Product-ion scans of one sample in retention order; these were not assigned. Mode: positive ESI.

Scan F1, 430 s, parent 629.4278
108.0807 26
115.0720 19
117.0868 38
137.1024 22
161.0780 16
175.1281 34
186.1207 27
290.1531 19
505.3359 19
629.4252 100

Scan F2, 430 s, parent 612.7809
108.0807 100
117.0852 78
137.1037 65
166.1232 39
175.1299 55
195.1429 51
224.1682 25
233.1698 33
371.2379 23
447.2945 45

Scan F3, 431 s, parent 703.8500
87.0346 9
115.0684 15
117.0858 27
137.1024 12
166.1251 14
175.1302 18
204.1540 8
233.1741 12
365.1359 100
366.1447 15

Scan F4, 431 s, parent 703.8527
99.0730 13
117.0857 15
175.1285 18
195.1492 13
233.1723 20
291.2133 9
349.2512 13
350.2656 6
365.1361 100
366.1447 13

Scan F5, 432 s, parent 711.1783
166.1236 17
175.1336 11
204.1519 16
233.1756 36
244.1662 15
365.1387 100
366.1425 47
389.2510 15
707.5017 15
707.5869 11

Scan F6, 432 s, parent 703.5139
99.0778 12
108.0807 11
115.0667 12
117.0864 45
166.1264 20
175.1289 41
195.1405 9
233.1748 14
365.1385 100
366.1370 8

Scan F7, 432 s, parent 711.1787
108.0819 15
117.0851 24
137.1016 41
158.1235 9
175.1340 18
215.1392 10
233.1824 10
365.1366 100
366.1360 46
709.5839 13

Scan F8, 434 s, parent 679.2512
155.0404 2
175.1266 2
337.1035 59
338.1056 8
339.1120 2
340.1132 2
365.1351 100
366.1376 32
367.1401 5
677.5596 2

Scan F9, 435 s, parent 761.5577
87.0407 20
117.0863 89
118.0912 16
137.1013 33
157.1193 17
175.1304 100
195.1498 18
233.1711 48
255.2280 24
445.2354 20

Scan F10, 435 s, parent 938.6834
87.0375 27
108.0811 70
117.0861 43
157.1160 27
175.1289 100
204.1554 38
233.1744 63
262.2010 31
291.2165 27
349.2585 36

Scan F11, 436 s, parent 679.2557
108.0808 2
253.8427 1
255.2313 3
337.1039 47
338.1082 14
365.1346 100
366.1367 19
367.1423 2
383.9470 2
677.4789 1

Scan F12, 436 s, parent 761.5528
99.0751 53
101.0877 22
108.0781 24
115.0689 48
117.0856 100
157.1200 26
175.1290 61
233.1749 38
349.2582 28
445.2406 23

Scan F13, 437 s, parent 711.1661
117.0856 18
137.1029 52
195.1440 28
215.1537 13
233.1745 14
331.2234 15
365.1377 100
366.1379 67
367.1386 42
709.5515 27

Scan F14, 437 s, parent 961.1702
157.0995 7
244.1684 6
737.4894 9
957.6776 6
958.1783 10
958.6788 14
959.2011 12
959.2598 7
959.6580 49
961.1666 100

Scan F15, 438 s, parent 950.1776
175.1293 29
244.1616 29
273.1865 33
389.2792 32
447.2889 31
563.3798 43
679.4624 46
946.1439 100
946.6484 51
947.1384 31

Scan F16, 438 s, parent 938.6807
115.0696 47
117.0869 85
137.1030 70
157.1197 35
175.1294 77
233.1725 100
262.1938 55
291.2139 53
349.2585 49
407.2974 38

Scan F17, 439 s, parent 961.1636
175.1312 3
355.0676 3
795.5295 3
868.0688 3
957.6979 4
958.1834 16
958.6879 12
959.1993 7
959.6597 12
961.1675 100

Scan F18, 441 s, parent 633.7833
108.0807 95
115.0689 47
117.0864 100
137.1014 67
166.1262 69
175.1290 76
186.1205 59
195.1473 37
215.1494 37
291.2142 36

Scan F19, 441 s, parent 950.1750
101.0902 78
117.0844 71
331.2245 94
447.2995 83
505.3383 100
563.3741 70
621.4189 68
679.4583 98
737.4979 67
795.5487 70

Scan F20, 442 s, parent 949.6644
117.0857 69
175.1284 67
233.1732 51
302.2085 50
331.2232 77
679.4609 74
737.5001 100
795.5334 69
853.5831 53
911.6219 64

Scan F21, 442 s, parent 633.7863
101.0901 32
108.0801 85
117.0852 100
137.1025 66
166.1226 54
175.1313 84
195.8011 67
215.1465 40
233.1717 46
273.1944 32

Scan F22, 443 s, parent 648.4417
117.0871 9
166.1237 3
175.1278 3
195.1477 2
233.1730 6
313.1969 2
337.1040 100
338.1047 22
563.3735 2
648.4393 22

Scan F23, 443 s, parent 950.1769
117.0865 60
175.1314 77
215.1442 47
244.1654 57
273.1860 51
302.2079 54
447.2932 63
563.3906 52
621.4205 100
679.4612 63

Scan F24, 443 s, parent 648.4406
87.0383 2
99.0749 2
108.0798 3
117.0868 8
157.1190 2
175.1287 5
233.1714 3
337.1049 100
338.1066 13
648.4421 33

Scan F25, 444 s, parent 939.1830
108.0792 32
117.0863 100
157.1177 25
166.1247 28
175.1302 62
233.1733 98
262.1935 45
291.2153 35
349.2568 36
378.2821 34

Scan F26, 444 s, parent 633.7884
108.0803 100
117.0858 91
137.1014 42
166.1241 82
175.1289 46
186.1233 36
195.1475 54
195.8016 56
215.1479 48
233.1715 41

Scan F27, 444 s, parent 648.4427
99.0789 2
101.0891 3
117.0889 2
166.1238 4
175.1318 5
337.1045 100
338.1072 13
339.1096 3
389.2510 2
648.4402 49

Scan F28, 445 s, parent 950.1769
117.0868 76
175.1290 56
215.1423 62
273.1861 67
505.3332 81
621.4235 81
679.4619 100
737.5022 87
795.5388 60
853.5848 84

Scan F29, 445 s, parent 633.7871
108.0805 84
117.0859 100
137.1030 48
175.1277 84
186.1219 72
195.1462 37
195.8015 44
215.1463 55
233.1735 49
505.3402 48

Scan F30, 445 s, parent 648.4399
99.0761 2
117.0860 3
137.1029 3
166.1237 2
175.1338 2
186.1248 2
249.0628 2
337.1035 100
338.1088 14
648.4401 42

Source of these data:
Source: Homo sapiens
Mass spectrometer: maXis
Study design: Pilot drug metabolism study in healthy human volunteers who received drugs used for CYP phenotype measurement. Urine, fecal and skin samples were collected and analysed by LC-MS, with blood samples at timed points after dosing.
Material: skin
Clinical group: healthy
Dataset: DrugMetabolism
Repository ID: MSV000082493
